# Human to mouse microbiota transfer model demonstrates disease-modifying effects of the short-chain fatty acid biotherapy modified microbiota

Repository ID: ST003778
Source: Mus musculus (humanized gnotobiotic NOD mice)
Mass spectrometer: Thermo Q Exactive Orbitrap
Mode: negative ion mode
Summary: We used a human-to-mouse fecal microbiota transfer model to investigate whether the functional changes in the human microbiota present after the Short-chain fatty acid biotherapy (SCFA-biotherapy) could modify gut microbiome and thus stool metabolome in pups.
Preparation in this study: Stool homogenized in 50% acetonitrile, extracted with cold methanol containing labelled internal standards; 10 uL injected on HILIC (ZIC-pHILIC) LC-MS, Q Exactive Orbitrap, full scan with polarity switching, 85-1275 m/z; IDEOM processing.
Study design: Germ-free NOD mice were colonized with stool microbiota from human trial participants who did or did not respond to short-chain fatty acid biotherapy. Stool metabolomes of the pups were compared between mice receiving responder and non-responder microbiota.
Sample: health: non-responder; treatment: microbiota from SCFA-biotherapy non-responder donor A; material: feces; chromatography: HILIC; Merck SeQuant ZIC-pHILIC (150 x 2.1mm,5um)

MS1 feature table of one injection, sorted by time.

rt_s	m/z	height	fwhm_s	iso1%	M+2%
692	432.150	6.7e5	55	-	-
692	267.050	6.6e5	36	-	-
692	236.023	3.3e5	14	-	-
692	345.098	3.2e5	17	-	-
692	203.013	3.1e5	11	-	-
692	303.120	2.6e5	37	-	-
692	186.077	6.3e5	32	-	-
693	172.061	1.2e6	16	-	-
693	313.105	7.1e5	20	-	-
693	185.093	6.2e5	23	-	-
693	223.046	4.7e5	15	-	-
693	515.326	4.7e5	21	-	-
693	222.069	3.2e5	26	-	-
694	197.045	8.8e5	21	-	-
694	415.180	3.0e5	8	-	-
695	225.064	4.1e5	20	-	-
695	213.088	4.0e5	26	-	-
695	284.125	3.5e5	34	-	-
695	126.987	2.9e5	12	-	-
695	191.020	2.8e5	18	-	-
696	259.130	2.4e6	20	14	-
696	199.025	7.8e5	17	-	-
696	184.098	5.6e5	16	-	-
696	385.110	3.3e5	29	-	-
696	360.128	2.9e5	50	-	-
696	223.072	2.7e5	25	-	-
696	238.095	2.7e5	26	-	-
696	325.090	2.5e5	12	-	-
697	171.041	1.1e6	18	-	-
697	343.162	1.1e6	15	18	-
697	283.078	9.5e5	14	-	-
697	355.234	2.9e5	32	-	-
697	198.088	2.8e5	27	-	-
698	216.113	2.3e6	17	-	-
698	94.980	1.6e6	17	-	-
698	410.131	1.4e6	46	22	-
698	414.138	6.6e5	27	-	-
698	121.029	4.3e5	19	-	-
698	274.105	4.3e5	11	-	-
698	223.028	3.4e5	11	-	-
698	202.120	3.0e5	17	-	-
698	173.045	2.7e5	46	-	-
699	258.109	5.1e5	41	-	-
699	256.166	2.6e5	13	-	-
700	196.061	8.9e5	16	-	-
700	129.019	7.6e5	18	-	-
700	343.209	3.5e5	36	-	-
700	311.099	3.1e5	33	-	-
700	249.109	2.7e5	12	-	-
701	193.071	1.3e6	35	-	-
701	147.030	1.1e6	15	-	-
701	187.109	8.9e5	16	-	-
701	310.094	8.3e5	49	-	-
701	321.061	6.6e5	16	-	-
701	275.089	4.3e5	46	-	-
701	369.165	2.7e5	69	-	-
702	306.119	1.1e6	66	-	-
702	167.035	6.5e5	17	-	-
702	290.054	3.9e5	15	-	-
702	256.059	3.0e5	21	-	-
703	290.061	3.5e5	12	-	-
703	415.173	3.0e5	30	-	-
703	511.177	4.3e5	19	-	-
703	378.140	3.9e5	46	-	-
704	211.028	9.6e5	15	-	-
704	172.991	2.7e5	18	-	-
705	116.035	5.3e5	21	-	-
705	343.101	3.4e5	23	-	-
705	228.051	3.3e5	37	-	-
706	153.039	1.4e6	17	18	-
706	133.050	1.3e6	29	-	-
706	269.078	6.5e5	16	-	-
706	272.090	5.7e5	18	-	-
706	282.097	3.5e5	56	-	-
707	307.085	1.7e6	18	-	-
707	247.082	6.9e5	23	-	-
707	416.214	5.5e5	22	-	-
707	164.035	4.1e5	24	-	-
707	259.039	3.8e5	16	-	-
708	211.072	3.9e5	26	-	-
708	257.125	3.5e5	16	-	-
708	379.149	2.7e5	20	-	-
709	173.008	3.1e5	13	-	-
709	565.235	2.7e5	14	-	-
710	225.099	1.8e6	16	-	-
710	358.092	3.4e5	17	-	-
710	345.109	3.2e5	18	-	-
710	277.038	3.1e5	17	-	-
710	593.171	2.4e5	24	-	-
710	347.145	2.4e5	21	-	-
711	453.150	4.9e5	26	-	-
711	217.035	4.3e5	31	-	-
711	444.245	4.0e5	26	-	-
711	349.161	4.0e5	13	-	-
711	317.135	3.4e5	12	-	-
711	339.192	3.3e5	16	-	-
711	406.134	2.5e5	28	-	-
711	229.108	2.5e5	18	-	-
712	319.115	9.8e5	17	-	-
712	322.115	9.1e5	26	-	-
